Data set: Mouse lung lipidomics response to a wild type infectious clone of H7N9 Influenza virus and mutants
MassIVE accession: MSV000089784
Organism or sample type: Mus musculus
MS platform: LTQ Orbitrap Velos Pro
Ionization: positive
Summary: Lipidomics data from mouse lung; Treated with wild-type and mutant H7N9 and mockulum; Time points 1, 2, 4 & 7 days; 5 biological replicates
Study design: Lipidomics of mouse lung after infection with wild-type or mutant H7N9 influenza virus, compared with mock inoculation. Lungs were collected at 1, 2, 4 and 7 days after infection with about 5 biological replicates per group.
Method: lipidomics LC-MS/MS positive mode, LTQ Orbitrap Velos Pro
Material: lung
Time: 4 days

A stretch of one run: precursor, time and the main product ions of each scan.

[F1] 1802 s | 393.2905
113.0148, 0.367
114.0425, 0.229
148.9525, 0.680
149.9604, 0.671
150.9109, 0.459
154.8781, 0.104
166.9383, 0.084
167.9940, 0.137
168.9201, 0.089
261.2213, 0.086
262.1237, 0.193
263.0767, 0.136
279.1121, 0.147
280.1158, 0.705
281.1106, 1.000
333.1400, 0.052
351.1084, 0.066
375.1914, 0.349

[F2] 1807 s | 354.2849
103.0531, 1.000
175.0101, 0.738
267.0244, 0.066
309.0728, 0.036
336.0776, 0.107
337.1753, 0.391

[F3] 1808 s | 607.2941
216.9985, 0.133
323.2166, 0.103
413.3064, 1.000

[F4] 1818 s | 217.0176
72.1017, 0.035
107.1472, 0.035
128.9855, 0.038
132.0928, 0.043
142.1366, 0.036
147.0643, 0.108
155.0945, 0.704
157.1304, 1.000
157.9829, 0.044
161.1136, 0.086
171.0156, 0.048
173.0658, 0.579
173.9731, 0.042
174.9916, 0.258
175.9582, 0.934
188.9359, 0.045
199.1455, 0.792
202.1828, 0.033

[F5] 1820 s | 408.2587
97.0631, 0.077
99.0757, 0.116
111.1503, 0.067
113.0280, 0.100
141.0140, 0.066
157.0441, 0.068
278.2549, 0.215
295.2121, 0.152
296.1758, 0.190
327.1646, 0.060
336.9774, 0.119
345.1909, 0.342
348.2682, 0.073
363.2444, 1.000
367.2912, 0.080
372.3759, 0.084
390.2366, 0.632
391.3452, 0.146

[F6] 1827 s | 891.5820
219.2083, 0.409
524.4110, 0.205
552.5352, 0.208
607.2073, 0.389
648.3431, 0.211
706.6770, 0.406
770.5664, 0.235
803.5879, 0.129
804.5288, 0.275
805.7094, 0.126
815.5349, 0.124
831.5769, 0.183
832.6353, 0.144
833.5227, 0.276
846.5381, 0.175
861.6984, 0.470
873.5010, 1.000
874.4072, 0.177

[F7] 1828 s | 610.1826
149.0448, 0.167
167.0556, 0.032
221.0841, 0.275
225.0426, 0.033
239.0946, 0.121
266.9991, 0.049
281.0511, 0.152
285.0094, 0.323
299.0616, 0.201
344.9758, 0.052
355.0696, 1.000
400.9841, 0.130
415.0364, 0.105
418.9952, 0.063

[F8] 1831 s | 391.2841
113.0783, 0.363
148.9923, 0.970
166.9837, 0.203
233.1176, 0.053
261.0431, 0.245
279.1476, 1.000
373.3511, 0.030

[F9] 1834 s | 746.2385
184.0385, 0.333
236.9961, 0.764
280.9958, 0.144
354.9925, 1.000
371.0604, 0.814
429.0951, 0.234
445.1427, 0.076
447.0464, 0.101
605.4557, 0.720
647.5272, 0.360
651.1638, 0.099
665.4404, 0.067
683.0677, 0.583
686.4921, 0.077
701.4062, 0.086
727.6013, 0.133
728.5179, 0.545
729.5056, 0.198

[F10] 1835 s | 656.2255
207.0181, 0.093
223.1456, 0.352
341.1713, 0.085
355.1407, 0.331
371.1096, 1.000
372.2320, 0.091
388.8826, 0.062
445.0939, 0.384
521.2938, 0.064
547.6510, 0.048
575.5803, 0.086
592.7072, 0.251
593.3689, 0.396
598.3567, 0.060
611.6288, 0.061
637.5719, 0.071
638.6094, 0.288
639.5294, 0.120

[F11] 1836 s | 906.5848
280.9785, 0.131
340.9782, 0.168
355.0376, 0.381
356.0277, 0.105
429.0740, 1.000
503.1674, 0.110
622.3620, 0.120
704.9995, 0.105
721.5739, 0.148
819.4979, 0.538
820.5638, 0.170
832.6893, 0.125
844.4738, 0.217
847.5168, 0.154
850.5826, 0.404
888.4580, 0.681
889.4998, 0.523
897.8597, 0.100

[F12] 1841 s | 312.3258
164.1558, 0.065
165.1497, 0.093
180.1271, 0.050
183.0612, 0.062
213.0196, 0.061
220.0920, 0.061
239.1978, 0.049
252.0865, 0.104
253.0784, 0.131
256.2596, 0.084
266.2571, 0.110
267.2217, 0.420
268.1874, 0.051
270.1276, 0.079
276.1949, 0.274
277.2258, 0.060
294.2131, 1.000
295.1980, 0.410

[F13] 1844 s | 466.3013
123.0186, 0.057
137.0434, 0.062
157.0936, 0.060
312.3609, 0.126
345.2770, 0.050
353.3411, 0.054
369.0926, 0.074
385.3291, 0.058
403.2618, 0.195
406.3590, 0.092
407.3214, 0.075
408.9029, 0.074
420.6677, 0.109
421.3364, 0.754
430.4304, 0.078
447.7384, 0.148
448.3691, 1.000
449.2273, 0.299

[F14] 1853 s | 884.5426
503.5692, 0.036
624.5103, 0.030
681.6084, 0.055
699.6375, 0.264
743.5776, 0.035
752.5533, 0.032
796.5110, 0.042
797.5237, 1.000
798.5752, 0.087
822.1572, 0.031
824.5889, 0.041
828.5239, 0.031
848.5819, 0.058
866.5900, 0.291
867.5588, 0.038

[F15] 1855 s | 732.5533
183.9688, 1.000
634.5299, 0.035
714.6147, 0.101

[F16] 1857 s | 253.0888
168.9815, 0.097
175.1031, 0.035
193.1460, 0.149
195.0440, 0.560
197.1237, 0.117
207.2222, 0.101
208.9619, 0.071
211.0702, 0.746
212.2419, 0.037
217.2129, 0.167
222.8665, 0.046
225.2041, 0.046
235.2110, 1.000

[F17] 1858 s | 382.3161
103.0335, 1.000
175.0507, 0.589
319.3647, 0.042
321.1957, 0.035
322.3647, 0.060
323.2965, 0.175
324.2622, 0.058
337.2977, 0.254
340.4063, 0.033
341.2904, 0.116
364.3013, 0.296
365.2591, 0.092

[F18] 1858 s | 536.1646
147.0657, 0.047
149.0448, 0.546
167.0553, 0.122
221.0841, 0.124
223.0633, 0.102
225.0431, 0.037
239.0947, 0.060
281.0512, 0.820
299.0618, 1.000
326.9661, 0.070
341.0179, 0.118
344.9762, 0.233
359.0284, 0.162
415.0367, 0.473
503.1086, 0.033

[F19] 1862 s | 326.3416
163.1753, 0.063
175.0574, 0.087
183.0533, 0.050
250.9749, 1.000
251.7886, 0.037
263.1150, 0.067
266.2089, 0.093
267.2968, 0.045
280.3331, 0.039
281.2083, 0.188
284.1644, 0.081
285.0076, 0.036
290.2548, 0.050
291.2408, 0.074
294.3490, 0.032
308.3002, 0.441
309.2280, 0.226

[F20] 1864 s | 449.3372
142.1178, 0.095
195.0713, 0.107
261.3050, 0.094
277.2001, 0.138
291.1876, 0.108
361.2432, 0.121
371.2089, 0.095
375.3436, 0.154
386.2500, 0.181
389.2279, 0.357
393.1430, 0.115
403.4280, 0.117
404.3870, 0.450
408.2890, 0.126
413.3298, 0.165
431.3651, 1.000
432.3402, 0.347
433.1143, 0.407

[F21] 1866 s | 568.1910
371.1620, 0.342
463.3342, 0.038
505.5208, 0.124
519.1495, 1.000
523.3604, 0.273
549.5770, 0.035
550.4174, 0.106
551.3837, 0.060

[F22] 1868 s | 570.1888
311.3029, 0.044
371.1988, 0.067
372.1422, 0.077
373.0735, 0.261
385.4035, 0.084
453.4953, 0.030
465.3620, 0.082
483.3047, 0.037
489.4286, 0.052
507.4866, 0.140
520.4886, 0.093
521.1654, 1.000
525.2307, 0.183
538.4365, 0.030
551.4907, 0.091
552.4375, 0.277
553.5239, 0.186

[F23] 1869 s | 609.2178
267.1967, 0.101
351.3547, 0.084
355.0482, 0.286
523.3057, 0.087
527.4069, 0.086
533.2359, 0.083
535.4545, 0.244
546.5549, 0.088
549.5507, 0.517
551.5156, 0.245
553.3730, 0.084
563.5710, 0.221
564.5944, 0.214
566.6018, 0.128
573.6108, 0.112
590.5009, 0.319
591.4518, 1.000
592.4105, 0.319

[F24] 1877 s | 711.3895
507.3638, 0.060
526.5710, 0.071
536.5854, 0.046
548.8619, 0.047
563.3032, 0.044
565.3424, 0.050
570.4594, 0.074
613.4509, 0.074
630.7924, 0.130
635.5699, 0.049
637.3958, 0.088
648.6816, 0.065
651.2698, 0.083
653.3324, 1.000
666.4014, 0.212
677.3290, 0.048
681.5497, 0.048
693.5753, 0.366

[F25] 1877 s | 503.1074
147.0654, 0.074
149.0448, 1.000
167.0552, 0.211
221.0840, 0.194
239.0949, 0.083
281.0509, 0.487
299.0616, 0.643
324.9856, 0.030
326.9654, 0.141
341.0178, 0.085
344.9760, 0.457
359.0283, 0.125
415.0360, 0.103

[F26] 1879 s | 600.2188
372.2420, 0.033
373.1125, 0.144
374.1278, 0.116
375.1178, 0.202
507.1476, 0.055
522.4082, 0.142
523.2001, 1.000

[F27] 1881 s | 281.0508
109.1064, 0.051
113.1191, 0.048
123.0177, 0.071
137.0108, 0.063
138.9744, 0.047
165.1495, 0.104
167.1130, 0.057
193.1693, 0.051
197.2433, 0.068
205.1834, 0.081
221.1053, 0.598
223.1444, 0.051
235.0966, 0.247
245.1917, 0.167
253.3202, 0.067
262.1872, 0.063
263.1661, 1.000
264.1451, 0.078

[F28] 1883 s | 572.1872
299.0133, 0.059
325.0898, 0.038
373.1612, 0.188
373.9931, 0.091
375.0897, 0.156
387.2555, 0.061
421.3360, 0.044
467.3325, 0.042
496.3786, 0.049
509.4792, 0.101
514.3672, 0.044
522.2915, 0.052
523.1448, 1.000
526.9068, 0.044
529.7580, 0.051
554.3107, 0.341
555.4483, 0.158
563.6342, 0.079

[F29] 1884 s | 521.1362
281.0137, 0.221
281.9905, 0.112
283.0226, 0.319
502.3796, 0.077
503.4448, 0.105
505.0653, 1.000

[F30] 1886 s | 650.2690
267.1431, 0.153
300.9595, 0.194
465.3872, 0.370
509.4871, 0.234
518.9232, 0.397
520.2545, 0.150
541.1888, 0.141
564.5225, 0.170
573.0759, 0.315
587.4974, 0.208
590.4088, 0.593
591.5178, 0.170
592.4738, 0.148
594.2607, 0.167
605.4006, 0.953
616.3978, 0.143
632.3350, 1.000
633.2659, 0.587

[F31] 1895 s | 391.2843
71.1015, 0.128
113.0684, 0.325
148.9638, 1.000
166.9441, 0.214
233.1067, 0.034
260.1751, 0.038
261.0564, 0.185
279.0800, 0.963
373.3174, 0.057

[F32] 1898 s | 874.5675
575.5577, 0.063
590.3907, 0.069
601.6685, 0.032
633.5710, 0.035
687.7565, 0.045
689.6895, 1.000
690.6328, 0.033
756.6765, 0.098
787.4905, 0.196
800.5776, 0.089
814.5846, 0.048
815.6398, 0.037
824.5907, 0.118
838.5791, 0.079
839.7965, 0.037
842.7090, 0.143
856.6823, 0.444
857.7017, 0.095

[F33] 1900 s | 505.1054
147.0659, 0.075
149.0447, 1.000
150.0437, 0.091
151.0412, 0.274
167.0551, 0.208
221.0837, 0.097
223.0795, 0.074
281.0511, 0.271
282.0527, 0.101
283.0479, 0.322
299.0616, 0.351
300.0623, 0.112
301.0591, 0.382
328.9646, 0.111
344.9761, 0.172
345.9756, 0.112
346.9742, 0.367
417.0349, 0.105

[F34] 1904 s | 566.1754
184.0586, 0.163
223.1879, 0.051
281.0729, 0.146
296.9811, 0.071
299.0897, 0.173
371.0749, 0.114
372.1436, 0.115
461.1052, 0.041
497.3661, 0.039
502.4539, 0.039
503.4312, 0.246
505.9714, 0.088
506.6899, 0.067
508.5955, 0.041
521.1104, 0.850
521.9011, 0.057
548.3909, 1.000
549.5341, 0.089

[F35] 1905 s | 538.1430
280.9743, 0.091
282.0247, 0.058
283.0151, 0.103
475.3690, 0.039
477.4415, 0.034
493.3484, 0.040
505.0931, 0.273
520.2368, 0.146
521.1509, 1.000

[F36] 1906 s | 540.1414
283.0995, 0.092
285.1666, 0.075
400.2211, 0.034
447.8463, 0.041
458.5490, 0.051
459.4195, 0.114
477.3381, 0.269
479.5496, 0.101
482.4205, 0.043
494.3885, 0.069
495.3849, 0.336
496.3665, 0.030
507.1254, 0.231
521.4518, 0.083
522.4091, 0.280
523.1801, 1.000
526.0895, 0.030

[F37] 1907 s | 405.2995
85.0956, 0.421
99.0985, 0.443
113.0953, 0.376
127.0040, 0.443
141.1146, 0.586
148.9838, 0.294
233.0901, 0.160
247.0841, 0.812
261.0441, 0.869
265.1936, 0.221
275.0144, 1.000
279.1601, 0.177
289.1385, 0.448
293.1808, 0.119
307.2643, 0.167
342.3128, 0.164
360.2725, 0.157
387.3810, 0.356

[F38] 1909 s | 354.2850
103.0164, 1.000
175.0101, 0.697
266.9350, 0.107
309.2252, 0.036
336.4112, 0.127
337.2230, 0.311

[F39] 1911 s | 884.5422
121.9293, 0.060
144.9080, 0.050
184.0728, 0.245
208.8865, 0.063
227.2001, 0.389
266.3272, 0.054
315.9143, 0.053
436.4822, 0.046
442.8080, 0.060
504.9206, 0.051
513.2343, 0.130
537.6096, 0.047
602.1501, 0.048
685.2708, 0.052
690.3156, 0.049
756.1978, 0.049
797.5033, 1.000
812.2009, 0.046

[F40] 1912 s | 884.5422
227.2057, 0.129
465.4727, 0.037
497.2896, 0.043
601.7535, 0.038
641.5994, 0.039
681.6990, 0.036
695.3711, 0.036
699.5970, 0.493
713.4602, 0.034
741.3169, 0.040
743.7607, 0.034
787.0942, 0.039
797.6315, 1.000
798.6857, 0.047
804.9017, 0.033
848.6842, 0.115
866.7186, 0.345
867.7437, 0.108

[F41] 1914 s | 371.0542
111.0497, 0.030
128.9979, 0.173
146.9689, 0.134
194.9541, 0.204
241.0691, 0.178
259.1358, 0.572
283.1346, 0.031
294.9897, 0.092
310.9914, 0.109
325.2232, 0.050
326.1809, 0.047
328.9429, 0.911
352.3416, 0.045
353.0874, 0.228
354.0945, 0.040
355.0439, 1.000
356.2064, 0.031

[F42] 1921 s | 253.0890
59.0467, 0.224
109.1218, 0.044
141.1447, 0.072
151.1002, 0.051
153.1091, 0.033
165.1880, 0.032
169.0152, 0.112
175.0443, 0.037
177.0858, 0.056
179.1476, 0.053
193.1176, 0.154
195.0048, 0.496
197.0929, 0.138
207.1733, 0.126
210.9046, 0.894
217.2737, 0.207
235.1216, 1.000
235.9021, 0.033

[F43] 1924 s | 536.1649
147.0654, 0.048
149.0446, 0.478
167.0551, 0.085
221.0839, 0.118
223.0630, 0.102
239.0941, 0.053
281.0508, 0.768
299.0615, 1.000
326.9653, 0.036
341.0174, 0.101
344.9756, 0.153
359.0280, 0.161
415.0361, 0.542
503.1062, 0.054

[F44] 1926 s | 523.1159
222.9781, 0.180
225.0894, 0.134
281.0171, 0.341
282.1113, 0.128
283.0342, 0.496
297.1007, 0.131
299.1326, 0.237
301.1564, 0.205
459.4865, 0.118
460.3860, 0.138
463.3552, 0.140
477.5470, 0.167
478.4601, 0.114
481.4204, 0.110
487.4886, 0.131
504.5665, 0.412
505.3573, 1.000
507.1036, 0.133

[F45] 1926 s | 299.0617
104.9548, 0.375
109.1017, 0.427
112.9264, 0.309
113.9489, 0.312
148.1229, 0.331
196.1234, 0.302
199.0722, 0.433
236.7311, 0.317
249.0369, 0.756
249.7549, 0.324
281.1913, 1.000

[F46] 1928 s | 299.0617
129.0891, 0.067
151.1426, 0.096
169.1028, 0.090
199.1107, 0.266
201.2045, 0.094
217.0777, 0.108
239.0792, 0.468
241.0289, 0.083
253.2759, 0.356
254.1672, 0.222
255.1397, 0.120
257.1333, 0.153
257.9261, 0.329
263.2085, 0.137
281.1618, 1.000
282.1609, 0.095
283.0486, 0.487
283.9576, 0.064

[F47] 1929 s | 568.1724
164.2047, 0.032
221.2740, 0.031
239.0796, 0.046
283.1370, 0.101
302.2886, 0.031
371.1288, 0.188
465.1584, 0.059
481.3659, 0.051
504.2698, 0.084
505.4424, 0.435
507.7220, 0.034
519.1922, 0.178
523.1037, 1.000
524.1996, 0.059
532.3563, 0.069
540.5391, 0.038
550.3330, 0.250
551.5495, 0.108

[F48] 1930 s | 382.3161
101.0868, 0.031
103.0496, 1.000
175.0119, 0.652
319.2260, 0.034
324.1610, 0.051
337.2797, 0.194
346.4155, 0.038
347.2924, 0.046
364.3048, 0.327
365.3123, 0.079

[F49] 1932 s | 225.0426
99.0561, 0.033
105.0816, 0.034
127.0659, 0.033
137.1505, 0.039
141.0751, 0.082
147.1091, 0.048
149.1681, 0.054
151.0811, 0.073
155.1335, 0.032
165.1430, 0.080
169.0831, 0.041
179.2309, 0.085
183.1122, 0.245
189.2294, 0.206
197.1341, 0.048
207.0877, 0.785
208.1926, 0.046
208.9872, 1.000

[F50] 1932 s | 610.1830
149.0448, 0.167
167.0550, 0.037
221.0839, 0.315
239.0946, 0.122
266.9987, 0.044
281.0511, 0.153
285.0095, 0.312
299.0617, 0.192
344.9758, 0.049
355.0695, 1.000
400.9837, 0.123
415.0365, 0.084
418.9943, 0.067

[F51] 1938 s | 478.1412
95.0861, 0.353
97.0647, 0.515
100.1118, 1.000
109.1008, 0.526
162.0227, 0.357
237.0808, 0.656
429.7698, 0.376

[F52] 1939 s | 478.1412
127.0534, 0.046
157.0471, 0.038
237.0540, 1.000
342.3559, 0.049
371.1493, 0.223
397.2577, 0.045
415.3201, 0.130
417.4365, 0.044
418.4356, 0.083
419.4446, 0.058
420.3791, 0.043
429.1754, 0.203
432.3592, 0.085
433.2884, 0.596
445.2864, 0.056
460.4995, 0.702
461.1634, 0.800
469.8759, 0.061

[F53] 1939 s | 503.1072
100.1117, 0.032
147.0653, 0.066
149.0448, 1.000
167.0554, 0.230
221.0843, 0.221
236.0909, 0.091
239.0943, 0.112
281.0509, 0.760
299.0619, 0.944
326.9644, 0.137
341.0182, 0.148
344.9760, 0.504
359.0286, 0.187
399.0005, 0.040
415.0365, 0.390
444.9854, 0.042

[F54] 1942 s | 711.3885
427.3041, 0.108
438.3630, 0.133
513.0361, 0.145
523.2897, 0.100
548.5443, 0.096
571.4665, 0.122
587.5349, 0.357
602.6268, 0.148
613.6653, 0.323
637.4353, 0.113
648.5867, 0.127
651.4674, 0.239
653.3992, 0.779
665.6764, 0.201
666.5339, 0.427
693.4535, 1.000
694.7478, 0.114
701.7971, 0.166

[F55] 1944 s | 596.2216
371.0515, 0.252
455.3537, 0.038
503.0725, 0.042
515.4766, 0.033
519.1118, 0.568
520.2607, 0.038
533.4866, 0.166
536.2040, 0.048
551.4777, 0.113
577.4423, 0.037
578.3819, 0.150
579.4895, 1.000
580.2224, 0.050

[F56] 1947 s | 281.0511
105.0148, 0.058
109.0671, 0.046
121.1609, 0.049
123.1267, 0.042
137.1007, 0.044
193.2258, 0.034
209.1396, 0.043
221.0892, 0.164
223.0773, 0.065
225.1562, 0.035
235.2487, 0.064
239.1272, 0.059
245.1888, 0.177
246.1942, 0.038
253.2109, 0.037
262.2890, 0.058
263.1979, 1.000
264.2460, 0.066

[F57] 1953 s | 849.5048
311.2374, 0.146
384.6827, 0.135
385.2856, 0.697
465.2524, 0.103
567.3057, 0.205
582.3163, 0.156
606.5920, 0.160
664.6249, 0.231
695.5120, 0.163
757.5591, 0.137
761.6068, 0.125
762.4655, 0.256
775.4784, 0.118
781.4281, 0.106
789.6991, 0.106
817.5588, 0.102
831.5092, 1.000
832.6329, 0.226

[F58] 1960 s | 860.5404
207.9397, 0.076
576.2720, 0.059
653.5660, 0.159
657.5779, 0.095
675.6112, 1.000
686.5676, 0.050
703.5087, 0.046
762.7828, 0.058
772.7284, 0.050
773.6013, 0.592
774.5145, 0.040
801.5725, 0.108
802.7131, 0.039
810.4319, 0.088
824.5873, 0.057
828.5938, 0.044
842.6188, 0.417
843.5555, 0.132

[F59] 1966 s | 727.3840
586.6736, 0.039
629.6133, 0.201
653.5137, 0.056
654.4309, 0.226
667.9137, 0.037
669.3984, 1.000
670.5450, 0.033
671.5491, 0.030
709.5002, 0.176

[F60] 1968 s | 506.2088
155.1028, 0.158
283.0547, 0.068
284.0547, 0.107
289.2063, 0.086
341.3033, 0.074
342.3835, 0.093
371.1509, 0.231
418.0889, 0.084
425.3181, 0.138
443.3666, 0.160
446.2177, 0.066
447.4214, 0.066
448.3009, 0.074
461.3263, 1.000
487.4768, 0.175
488.3711, 0.408
489.3016, 0.181
490.1285, 0.093
